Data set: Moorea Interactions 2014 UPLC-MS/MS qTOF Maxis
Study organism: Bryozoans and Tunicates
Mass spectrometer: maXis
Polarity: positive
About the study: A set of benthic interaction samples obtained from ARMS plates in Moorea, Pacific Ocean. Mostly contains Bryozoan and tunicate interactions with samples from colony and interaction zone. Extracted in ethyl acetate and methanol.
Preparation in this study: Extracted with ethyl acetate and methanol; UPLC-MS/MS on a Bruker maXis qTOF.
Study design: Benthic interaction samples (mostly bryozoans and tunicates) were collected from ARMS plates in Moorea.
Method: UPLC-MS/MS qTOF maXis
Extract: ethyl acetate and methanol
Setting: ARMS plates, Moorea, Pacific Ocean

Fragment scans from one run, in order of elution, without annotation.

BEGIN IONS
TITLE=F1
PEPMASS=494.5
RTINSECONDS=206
137.9 30
279.7 34
306.1 32
310.5 40
318.6 35
335.9 45
341.3 37
342.1 32
343.3 31
350.3 29
364.5 31
366.4 37
378.0 29
387.2 36
402.2 31
454.5 38
475.5 35
494.4 100
END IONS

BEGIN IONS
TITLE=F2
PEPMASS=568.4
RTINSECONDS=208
84.8 31
101.9 40
115.9 32
165.8 40
226.8 43
228.7 31
325.7 37
341.8 32
359.8 33
390.2 33
396.6 32
402.5 34
415.1 43
427.3 39
482.7 44
491.5 32
518.9 37
568.4 100
END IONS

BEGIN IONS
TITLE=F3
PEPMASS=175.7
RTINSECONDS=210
88.8 71
97.8 65
97.8 54
99.5 53
106.8 55
123.2 51
138.7 100
138.8 48
140.7 60
144.1 7
146.7 52
152.7 54
154.8 53
155.0 17
156.7 58
158.8 65
164.2 47
END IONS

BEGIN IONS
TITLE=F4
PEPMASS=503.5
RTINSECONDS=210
119.9 100
142.9 35
232.8 35
249.6 35
334.4 42
353.8 41
356.7 42
360.8 36
367.7 50
373.3 46
373.5 37
375.6 36
377.4 45
383.3 39
411.9 47
424.2 37
427.5 43
428.2 58
END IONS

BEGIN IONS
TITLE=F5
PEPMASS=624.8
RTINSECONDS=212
151.8 43
176.8 49
184.9 100
185.9 37
212.8 42
213.8 45
238.7 46
344.6 44
360.3 44
463.0 43
483.8 46
484.6 39
500.0 36
506.4 53
515.8 55
532.6 44
559.9 37
578.8 39
END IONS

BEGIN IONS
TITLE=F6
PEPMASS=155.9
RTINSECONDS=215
63.6 19
76.7 16
88.8 24
97.8 44
98.3 19
106.8 54
115.8 17
115.9 14
116.7 36
120.7 26
124.8 38
133.8 100
134.7 26
142.8 30
143.3 23
143.8 19
152.7 27
152.9 8
END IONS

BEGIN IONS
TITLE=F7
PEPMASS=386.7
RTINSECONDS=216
89.6 16
171.7 16
177.8 16
180.8 20
182.8 17
203.6 17
204.8 100
205.8 15
228.7 17
234.0 25
269.5 17
275.7 20
298.4 17
315.3 17
317.4 15
320.4 23
320.6 17
358.7 21
END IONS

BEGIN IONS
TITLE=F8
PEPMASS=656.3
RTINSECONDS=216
128.9 17
132.9 26
302.9 14
324.7 15
331.6 13
363.9 16
411.2 13
426.7 12
484.5 12
497.0 15
503.4 14
505.5 14
544.4 16
574.3 13
595.3 14
596.1 13
634.4 12
656.3 100
END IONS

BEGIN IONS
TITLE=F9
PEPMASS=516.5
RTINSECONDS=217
111.9 15
121.5 15
129.9 15
131.8 15
199.7 14
214.8 47
227.8 14
240.8 15
285.7 100
286.7 23
327.4 17
359.3 20
384.5 16
396.6 16
397.2 16
402.0 17
432.7 15
516.5 23
END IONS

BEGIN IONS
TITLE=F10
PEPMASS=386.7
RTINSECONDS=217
109.9 16
124.8 17
173.6 19
174.8 18
177.8 52
179.9 15
188.7 18
200.8 15
204.8 100
247.5 18
263.5 24
278.7 16
290.4 17
312.4 19
312.4 15
318.6 19
318.9 16
326.5 17
END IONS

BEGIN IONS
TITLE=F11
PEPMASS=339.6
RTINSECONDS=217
75.1 63
104.9 54
138.7 63
142.9 53
158.3 55
159.8 61
178.8 49
231.5 70
259.7 56
261.7 90
276.5 57
280.6 53
290.4 65
320.4 54
329.4 65
336.6 58
339.6 100
339.7 52
END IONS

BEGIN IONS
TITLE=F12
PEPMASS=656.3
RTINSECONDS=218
88.7 31
132.9 26
176.8 19
185.8 22
352.6 30
390.3 20
406.5 35
500.3 19
506.0 24
515.0 29
572.8 20
581.3 24
581.9 19
597.8 27
600.0 23
621.2 20
654.8 20
656.3 100
END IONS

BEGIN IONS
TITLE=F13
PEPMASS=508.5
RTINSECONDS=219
119.9 61
222.2 70
276.7 78
282.4 64
316.3 63
316.4 61
325.9 69
368.3 81
369.4 73
375.3 63
392.2 64
407.9 88
411.3 70
424.3 67
448.5 67
506.5 73
508.5 73
508.5 100
END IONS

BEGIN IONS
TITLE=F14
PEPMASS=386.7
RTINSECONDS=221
45.0 3
46.3 3
59.5 3
74.2 3
106.8 3
144.8 3
177.8 23
204.5 3
204.6 3
204.8 100
205.8 19
217.2 3
222.8 3
223.8 3
282.4 3
302.6 3
310.4 3
320.3 3
END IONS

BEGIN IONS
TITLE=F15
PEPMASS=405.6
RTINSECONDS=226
143.9 25
165.8 25
173.9 18
199.9 20
242.7 21
290.4 20
291.5 17
293.4 19
293.6 16
319.8 17
324.7 20
346.3 20
346.6 20
380.3 22
386.6 20
402.5 18
402.6 18
405.6 100
END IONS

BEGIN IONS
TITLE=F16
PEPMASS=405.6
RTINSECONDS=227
165.8 19
172.9 15
232.6 15
242.1 14
291.4 17
320.1 15
333.9 21
341.4 17
345.3 15
346.5 17
361.3 16
371.0 14
376.6 17
380.6 15
402.6 14
403.1 16
405.4 16
405.6 100
END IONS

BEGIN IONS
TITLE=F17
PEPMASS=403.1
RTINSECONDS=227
143.8 82
144.3 93
177.8 77
177.9 85
196.6 100
243.8 88
255.2 83
283.6 83
293.9 88
299.4 87
337.3 83
338.2 98
354.3 87
355.3 83
359.3 90
359.6 87
373.6 87
403.1 93
END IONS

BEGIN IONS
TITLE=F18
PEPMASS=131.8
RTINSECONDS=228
115.8 100
116.8 49
117.7 44
121.3 5
124.8 42
END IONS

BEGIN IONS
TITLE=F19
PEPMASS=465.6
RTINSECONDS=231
74.4 24
124.9 27
145.9 27
169.6 28
173.9 25
292.4 31
303.4 25
324.4 31
325.6 38
336.8 27
354.6 29
360.3 37
370.3 35
388.6 24
400.2 32
406.3 25
411.6 100
412.6 51
END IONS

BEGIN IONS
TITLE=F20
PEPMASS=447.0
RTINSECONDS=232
132.9 76
154.8 54
186.8 62
199.9 59
200.8 100
206.7 56
270.7 51
314.4 78
321.4 59
325.9 66
338.9 78
350.6 56
370.8 57
381.2 53
381.5 53
390.2 71
392.6 62
416.7 71
END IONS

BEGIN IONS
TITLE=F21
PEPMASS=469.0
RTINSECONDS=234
143.8 62
165.8 45
180.3 45
187.8 52
260.7 47
320.4 55
325.0 51
328.1 48
334.3 50
362.3 48
373.3 47
384.8 49
394.5 46
411.6 100
413.6 46
419.5 54
429.6 52
469.0 52
END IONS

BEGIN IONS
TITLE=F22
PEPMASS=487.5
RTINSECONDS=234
97.3 28
128.9 28
135.9 40
164.7 34
182.7 32
194.6 32
233.8 37
244.6 35
350.3 31
364.6 29
378.5 29
392.2 36
412.2 32
428.2 100
449.1 45
471.5 33
487.5 66
487.6 43
END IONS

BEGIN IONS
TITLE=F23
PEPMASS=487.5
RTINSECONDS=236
107.6 31
126.8 40
260.7 38
282.5 52
315.9 30
332.3 44
350.4 33
350.5 35
357.8 44
368.3 36
376.2 34
386.8 34
398.3 34
446.1 38
446.2 30
447.1 40
452.1 32
487.5 100
END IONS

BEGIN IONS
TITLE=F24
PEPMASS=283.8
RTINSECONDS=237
50.2 38
125.4 51
137.9 35
157.7 34
168.7 35
168.8 34
181.8 62
186.1 39
187.8 45
191.6 48
204.9 38
217.1 46
234.6 38
235.5 36
238.0 34
245.5 34
246.5 38
260.5 100
END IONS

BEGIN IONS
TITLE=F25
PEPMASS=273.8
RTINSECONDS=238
61.1 25
81.7 27
83.7 24
105.9 25
114.6 31
138.9 23
167.3 25
170.7 24
181.6 26
188.8 32
190.7 28
194.6 26
202.1 27
216.6 51
221.6 54
222.6 33
234.6 100
273.8 48
END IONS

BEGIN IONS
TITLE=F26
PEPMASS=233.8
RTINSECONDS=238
112.8 28
117.9 44
128.6 30
130.7 29
130.8 29
133.8 35
142.9 26
143.7 42
144.7 32
155.7 61
170.7 37
177.3 35
184.2 26
185.9 100
186.6 30
186.9 51
198.6 61
216.6 31
END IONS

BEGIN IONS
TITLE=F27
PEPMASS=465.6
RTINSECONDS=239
112.9 49
113.2 51
139.9 49
142.9 49
144.9 53
186.8 49
208.8 76
212.8 49
277.7 62
300.9 77
311.9 57
335.3 53
335.9 55
337.7 55
340.3 69
354.5 49
360.2 51
411.6 100
END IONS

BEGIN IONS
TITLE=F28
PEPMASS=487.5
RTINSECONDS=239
151.9 36
204.7 42
240.5 48
250.6 35
323.3 50
325.2 72
326.9 37
345.3 38
352.5 36
368.3 48
372.3 36
374.2 35
386.7 55
389.2 41
410.2 48
444.6 48
446.1 63
487.5 100
END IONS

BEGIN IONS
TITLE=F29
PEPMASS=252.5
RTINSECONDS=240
50.4 34
128.8 42
134.7 45
138.7 37
155.7 38
176.7 34
186.6 36
191.6 52
198.6 34
198.6 59
203.6 35
210.2 31
216.6 45
227.8 35
232.6 38
234.6 100
236.5 38
252.6 52
END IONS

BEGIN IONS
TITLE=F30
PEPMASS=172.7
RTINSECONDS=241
54.7 35
101.8 40
102.2 24
102.8 49
106.8 50
116.7 75
118.7 36
124.4 61
134.7 73
134.9 35
138.7 44
138.8 14
142.8 36
152.7 44
156.7 100
169.7 41
170.7 33
172.7 29
END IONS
